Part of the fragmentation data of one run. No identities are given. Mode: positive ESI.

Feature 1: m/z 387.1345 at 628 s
{"ions": {"387.138": 100, "355.194": 16, "105.066": 12, "107.080": 10, "95.081": 10, "371.214": 10, "338.176": 9, "373.207": 8, "352.141": 7, "372.219": 7, "109.092": 7, "91.049": 7, "354.148": 7, "353.201": 6, "356.201": 6, "337.161": 6, "96.076": 6, "328.096": 6, "385.195": 6, "267.124": 6, "333.228": 6, "352.244": 6, "371.106": 6, "114.086": 5, "184.161": 5, "335.245": 5, "351.131": 5, "271.216": 5}}

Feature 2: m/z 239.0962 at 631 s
{"ions": {"120.042": 100, "112.074": 34, "138.054": 18, "121.037": 15, "130.040": 7, "110.059": 6, "92.044": 6, "102.032": 5, "107.079": 4, "111.072": 4, "117.041": 4, "95.078": 3, "109.101": 3, "145.041": 2}}

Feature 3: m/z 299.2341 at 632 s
{"ions": {"105.066": 100, "95.078": 67, "91.049": 60, "283.136": 43, "119.074": 38, "280.128": 33, "266.194": 31, "263.177": 31, "285.163": 29, "107.076": 26, "266.110": 25, "282.210": 25, "104.053": 24, "103.050": 24, "264.207": 21, "263.076": 21, "97.059": 20, "117.067": 19, "109.051": 18, "121.065": 16, "123.111": 16, "265.177": 16, "136.082": 15, "108.087": 13, "297.144": 13, "262.179": 13, "268.124": 13, "281.083": 13}}

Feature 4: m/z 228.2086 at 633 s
{"ions": {"95.079": 100, "109.100": 52, "119.083": 19, "91.048": 18, "105.066": 16, "96.084": 13, "107.079": 11, "100.073": 9, "114.088": 9, "93.065": 7, "133.101": 6, "111.076": 5, "137.094": 5, "110.100": 4, "97.068": 4, "121.095": 4, "125.096": 4, "112.105": 3, "123.080": 3, "151.146": 3, "103.050": 3, "120.082": 2, "135.122": 2, "149.132": 2}}

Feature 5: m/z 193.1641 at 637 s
{"ions": {"103.050": 100, "91.047": 77, "105.064": 44, "95.079": 35, "115.050": 29, "107.077": 28, "97.063": 26, "109.128": 21, "93.059": 19, "130.063": 19, "133.110": 17, "135.116": 16, "110.020": 16, "176.120": 16, "119.084": 16, "124.034": 15, "149.126": 15, "123.083": 15, "134.101": 14, "136.136": 11, "132.035": 9, "159.115": 9, "128.099": 8, "109.067": 5, "158.991": 3, "97.982": 3, "114.144": 2}}

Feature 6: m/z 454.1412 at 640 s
{"ions": {"454.138": 100, "374.129": 22, "436.126": 11, "346.133": 11, "375.121": 9, "359.107": 7, "418.125": 7, "331.108": 6, "356.118": 5, "347.114": 4, "299.079": 4, "345.123": 3, "360.112": 3, "437.140": 3, "330.109": 3, "403.092": 3, "452.177": 2, "332.113": 2, "336.100": 2, "376.119": 2, "344.108": 2, "390.124": 2, "298.090": 2, "271.087": 2, "388.101": 2, "318.126": 2, "326.056": 2, "361.114": 2}}

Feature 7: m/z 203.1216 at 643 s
{"ions": {"120.041": 100, "104.044": 46, "116.054": 35, "203.121": 30, "92.034": 28, "117.057": 16, "131.061": 16, "119.041": 14, "144.042": 11, "118.059": 11, "132.063": 11, "121.043": 10, "115.050": 9, "105.045": 9, "91.038": 8, "89.031": 8, "161.074": 6, "100.078": 6, "143.161": 6, "135.068": 6, "97.064": 5, "160.059": 4, "107.085": 4, "123.078": 4, "145.046": 4, "102.035": 4, "137.048": 4, "174.073": 4}}

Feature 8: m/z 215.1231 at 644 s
{"ions": {"100.072": 100, "107.049": 59, "116.098": 40, "115.052": 39, "121.069": 31, "102.082": 28, "114.089": 16, "105.045": 15, "119.044": 14, "97.069": 12, "109.082": 12, "130.124": 11, "93.044": 11, "117.049": 11, "104.043": 10, "95.083": 9, "137.059": 9, "94.061": 8, "103.043": 8, "101.079": 8, "108.055": 7, "127.100": 7, "174.090": 7, "122.078": 7, "135.107": 7, "144.083": 7, "213.101": 6, "106.064": 6}}

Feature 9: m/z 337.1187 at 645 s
{"ions": {"337.120": 100, "107.047": 37, "320.099": 22, "319.106": 20, "321.094": 11, "292.092": 9, "120.041": 8, "302.086": 5, "281.087": 5, "108.055": 4, "291.122": 4, "105.074": 4, "335.219": 4, "335.117": 3, "276.084": 3, "274.091": 3, "119.036": 3, "317.142": 3, "303.170": 3, "321.214": 3, "103.055": 3, "273.117": 2, "118.081": 2, "293.105": 2, "131.063": 2, "104.042": 2, "272.087": 2, "280.102": 2}}

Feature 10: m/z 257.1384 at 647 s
{"ions": {"130.122": 100, "107.085": 29, "95.075": 26, "91.050": 23, "105.073": 20, "109.100": 20, "138.077": 9, "114.081": 9, "93.052": 8, "92.053": 8, "96.072": 8, "120.069": 7, "121.093": 7, "135.116": 6, "117.055": 6, "103.059": 6, "108.078": 5, "106.069": 5, "123.076": 5, "99.046": 5, "111.081": 5, "119.079": 5, "124.076": 5, "110.059": 5, "121.021": 5, "125.065": 5, "122.086": 3, "131.075": 3}}

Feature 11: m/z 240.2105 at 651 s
{"ions": {"97.059": 100, "107.084": 94, "95.080": 84, "109.097": 45, "121.099": 37, "113.058": 35, "91.048": 34, "105.066": 27, "93.064": 25, "125.059": 23, "119.083": 13, "149.096": 12, "108.086": 11, "131.084": 9, "98.063": 8, "96.085": 8, "128.064": 5, "145.104": 5, "117.066": 5, "92.054": 5, "115.054": 4, "110.058": 4, "122.103": 4, "103.051": 4, "135.107": 4, "111.073": 4, "147.114": 4, "106.064": 3}}

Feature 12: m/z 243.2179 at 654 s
{"ions": {"116.104": 100, "130.121": 61, "114.089": 36, "107.081": 21, "100.073": 16, "108.045": 16, "95.078": 15, "97.066": 13, "121.097": 12, "163.149": 11, "120.041": 11, "111.080": 10, "109.095": 10, "105.066": 7, "126.054": 7, "198.190": 7, "91.048": 6, "125.095": 6, "123.112": 6, "128.105": 5, "181.164": 4, "96.082": 4, "139.144": 4, "98.096": 4, "93.065": 3, "112.083": 3, "110.102": 3, "137.130": 2}}

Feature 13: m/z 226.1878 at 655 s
{"ions": {"109.051": 100, "91.042": 49, "122.059": 39, "114.089": 30, "117.061": 28, "104.052": 27, "110.055": 23, "96.068": 19, "98.094": 19, "134.050": 17, "106.062": 14, "136.075": 11, "107.082": 10, "92.041": 9, "100.076": 9, "124.067": 8, "105.060": 8, "95.037": 8, "111.042": 8, "119.074": 8, "95.082": 7, "108.046": 7, "154.165": 7, "89.053": 7, "112.055": 6, "118.057": 6, "199.171": 6, "87.085": 6}}

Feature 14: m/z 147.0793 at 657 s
{"ions": {"129.068": 100, "105.069": 60, "92.056": 52, "91.049": 49, "102.048": 43, "115.010": 38}}

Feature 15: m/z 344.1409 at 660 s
{"ions": {"344.140": 100, "326.130": 45, "310.098": 13, "324.113": 11, "327.131": 10, "311.104": 7, "308.113": 5, "325.116": 4, "309.104": 4, "283.107": 3, "284.097": 2, "282.102": 2, "307.112": 2, "298.119": 2, "323.105": 2, "299.118": 2, "281.102": 1, "312.110": 1, "297.106": 1, "328.131": 1, "130.065": 1, "296.117": 1, "280.092": 1, "285.104": 1, "293.093": 1, "306.107": 1}}

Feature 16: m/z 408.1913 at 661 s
{"ions": {"130.064": 100, "118.063": 48, "144.081": 41, "117.062": 19, "408.193": 18, "131.068": 11, "132.075": 10, "124.062": 6, "172.077": 6, "119.070": 6, "111.050": 5, "115.053": 5, "145.087": 5, "107.048": 5, "143.075": 5, "190.086": 4, "129.063": 4, "112.056": 4, "103.052": 3, "160.070": 3, "155.058": 3, "110.059": 3, "125.061": 2, "278.101": 2, "391.167": 2, "376.110": 2, "105.066": 2, "136.073": 2}}

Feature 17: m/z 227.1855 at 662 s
{"ions": {"114.088": 100, "100.071": 36, "154.153": 21, "113.033": 18, "91.049": 18, "98.092": 14, "97.063": 14, "95.080": 13, "109.065": 13, "115.088": 12, "86.089": 10, "107.077": 10, "93.058": 10, "105.057": 9, "111.065": 8, "106.063": 6, "99.079": 5, "143.061": 5, "110.094": 4, "115.156": 4, "103.049": 4, "130.127": 4, "89.033": 3, "116.045": 3, "168.177": 3, "104.071": 3, "119.078": 3, "92.044": 3}}

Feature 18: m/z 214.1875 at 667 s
{"ions": {"100.071": 100, "95.079": 92, "105.068": 40, "96.079": 40, "119.082": 26, "114.087": 18, "93.063": 17, "91.047": 16, "116.101": 14, "97.093": 13, "107.081": 11, "111.100": 11, "124.077": 11, "123.072": 10, "161.128": 10, "133.100": 10, "112.073": 9, "121.098": 9, "117.068": 8, "115.053": 8, "137.114": 8, "101.081": 7, "125.068": 7, "110.068": 7, "98.075": 6, "135.121": 6, "138.095": 6, "99.080": 6}}

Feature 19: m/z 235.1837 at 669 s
{"ions": {"105.066": 100, "115.071": 43, "103.046": 42, "107.082": 41, "91.047": 40, "118.060": 21, "132.046": 16, "106.074": 16, "95.077": 16, "116.055": 14, "102.093": 11, "119.075": 11, "117.060": 11, "122.093": 10, "100.073": 10, "130.072": 9, "133.075": 9, "104.044": 8, "108.090": 8, "96.077": 7, "121.104": 6, "109.095": 6, "135.112": 6, "93.068": 6, "128.062": 5, "111.077": 5, "129.047": 4, "120.051": 4}}

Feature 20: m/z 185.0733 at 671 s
{"ions": {"113.036": 100, "114.036": 73, "103.052": 41, "130.058": 39, "115.051": 39, "140.058": 38, "97.063": 31, "91.046": 24, "141.058": 23, "116.048": 19, "167.048": 19, "102.040": 16, "95.083": 12, "93.067": 12, "105.074": 12, "139.113": 11, "98.981": 11, "107.078": 9, "104.057": 8, "117.038": 8, "122.104": 8, "98.070": 7, "124.070": 7, "125.094": 7, "129.062": 7, "165.036": 7, "126.101": 7, "101.074": 6}}

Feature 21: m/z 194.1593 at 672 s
{"ions": {"96.076": 100, "95.081": 44, "107.083": 41, "91.049": 35, "119.077": 25, "121.093": 22, "103.059": 17, "100.072": 17, "97.074": 16, "105.062": 16, "98.097": 14, "124.078": 14, "130.073": 13, "93.063": 11, "98.051": 10, "112.079": 10, "109.130": 9, "135.117": 9, "138.102": 9, "122.099": 8, "109.067": 8, "115.051": 8, "123.078": 8, "111.081": 8, "151.167": 8, "110.095": 7, "125.073": 7, "114.095": 5}}

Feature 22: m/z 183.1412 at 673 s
{"ions": {"114.032": 100, "107.078": 85, "140.049": 83, "97.055": 81, "111.029": 70, "103.049": 64, "118.038": 61, "105.059": 54, "119.081": 53, "95.064": 52, "93.060": 51, "94.057": 50, "129.045": 45, "102.039": 41, "98.979": 39, "110.054": 37, "91.056": 35, "112.071": 35, "113.045": 33, "115.049": 33, "100.072": 31, "131.134": 30, "92.047": 29, "109.081": 28, "121.100": 28, "125.097": 21, "158.057": 20, "130.082": 20}}

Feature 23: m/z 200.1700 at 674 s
{"ions": {"95.080": 100, "107.077": 44, "105.065": 30, "120.048": 22, "91.051": 18, "104.055": 17, "100.078": 16, "111.108": 13, "103.049": 10, "102.032": 9, "113.956": 8, "110.065": 8, "109.036": 8, "96.979": 8, "101.079": 8, "98.061": 7, "148.116": 7, "93.057": 7, "96.079": 7, "98.981": 7, "136.120": 7, "130.069": 7, "143.062": 7, "117.051": 7, "119.034": 7, "118.035": 6, "131.074": 6, "116.107": 5}}

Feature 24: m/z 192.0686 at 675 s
{"ions": {"96.080": 100, "146.055": 88, "98.062": 64, "130.067": 61, "102.032": 56, "117.057": 52, "107.068": 49, "105.031": 47, "124.070": 41, "91.046": 37, "111.067": 33, "79.048": 29, "103.043": 28, "119.058": 28, "135.107": 28, "152.147": 26, "92.048": 26, "115.052": 24, "104.074": 23, "192.068": 22, "174.055": 20, "118.052": 18, "147.867": 17, "121.088": 14, "97.856": 11, "107.141": 7, "131.076": 7}}

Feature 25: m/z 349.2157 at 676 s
{"ions": {"349.212": 100, "332.191": 74, "314.175": 72, "331.195": 52, "296.165": 47, "315.180": 24, "333.183": 15, "347.146": 9, "330.127": 8, "287.132": 8, "105.068": 8, "93.064": 6, "290.152": 6, "297.173": 5, "106.064": 5, "259.090": 5, "118.061": 5, "128.058": 5, "110.079": 4, "102.025": 4, "288.097": 4, "257.107": 4, "104.059": 4, "108.062": 3, "334.162": 3, "144.068": 3, "175.074": 3, "292.105": 3}}

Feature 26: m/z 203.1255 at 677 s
{"ions": {"120.042": 100, "104.043": 46, "119.032": 32, "92.032": 20, "203.122": 19, "131.060": 16, "132.060": 15, "118.050": 12, "115.043": 11, "160.064": 10, "105.055": 9, "91.034": 9, "116.104": 9, "137.050": 8, "121.044": 7, "133.060": 7, "116.050": 6, "117.051": 6, "102.089": 4, "130.061": 4, "102.029": 3, "100.072": 3, "93.041": 3}}

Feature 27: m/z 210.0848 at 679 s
{"ions": {"146.061": 100, "117.055": 29, "105.030": 28, "91.046": 24, "118.062": 23, "147.060": 11, "128.048": 11, "104.050": 9, "129.042": 8, "115.057": 7, "94.061": 6, "98.052": 5, "119.033": 5, "92.032": 5, "106.034": 4, "164.064": 4, "102.047": 3, "121.104": 3, "93.050": 3, "137.088": 3, "108.077": 3, "96.047": 3, "100.074": 3, "103.053": 3, "116.050": 2, "133.101": 2}}

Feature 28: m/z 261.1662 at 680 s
{"ions": {"120.080": 100, "103.051": 84, "105.064": 25, "91.049": 11, "121.081": 11, "113.030": 9, "104.061": 7, "95.079": 7, "114.042": 7, "109.096": 6, "114.087": 5, "102.042": 4, "119.069": 4, "93.063": 4, "117.057": 4, "107.087": 4, "130.127": 3, "115.058": 3, "118.062": 2}}

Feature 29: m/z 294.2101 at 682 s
{"ions": {"105.067": 100, "275.086": 61, "276.083": 39, "91.050": 33, "278.082": 33, "275.189": 17, "279.187": 16, "93.062": 15, "277.208": 15, "144.078": 13, "132.047": 13, "108.084": 11, "130.064": 11, "279.090": 10, "97.062": 9, "123.077": 9, "121.060": 9, "277.066": 9, "136.070": 9, "262.156": 9, "104.046": 8, "122.094": 8, "292.127": 8, "164.096": 8, "260.194": 8, "95.043": 8, "258.071": 8, "274.138": 8}}

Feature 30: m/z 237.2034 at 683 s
{"ions": {"105.068": 100, "103.052": 42, "106.068": 24, "100.072": 19, "91.053": 18, "132.038": 16, "95.078": 14, "122.091": 10, "102.081": 10, "116.108": 7, "93.062": 7, "120.040": 6, "98.063": 5, "107.091": 5, "92.045": 4, "110.061": 4, "104.047": 4, "114.131": 4, "123.088": 4, "109.073": 3, "83.037": 3, "141.056": 3, "96.088": 3, "119.081": 3, "121.105": 3, "131.067": 3, "139.050": 3, "148.066": 3}}

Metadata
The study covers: Salinispora, Pseudomonas stutzeri, Pseudomonas plecoglossicida, Bacillus velezensis
Acquired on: micrOTOF-Q II
Preparation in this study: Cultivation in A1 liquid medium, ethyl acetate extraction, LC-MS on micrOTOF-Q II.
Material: culture extract
Extract: ethyl acetate
Medium: A1 liquid medium
Study: Dataset Creation from GNPS Molcular Networking - LOTE03
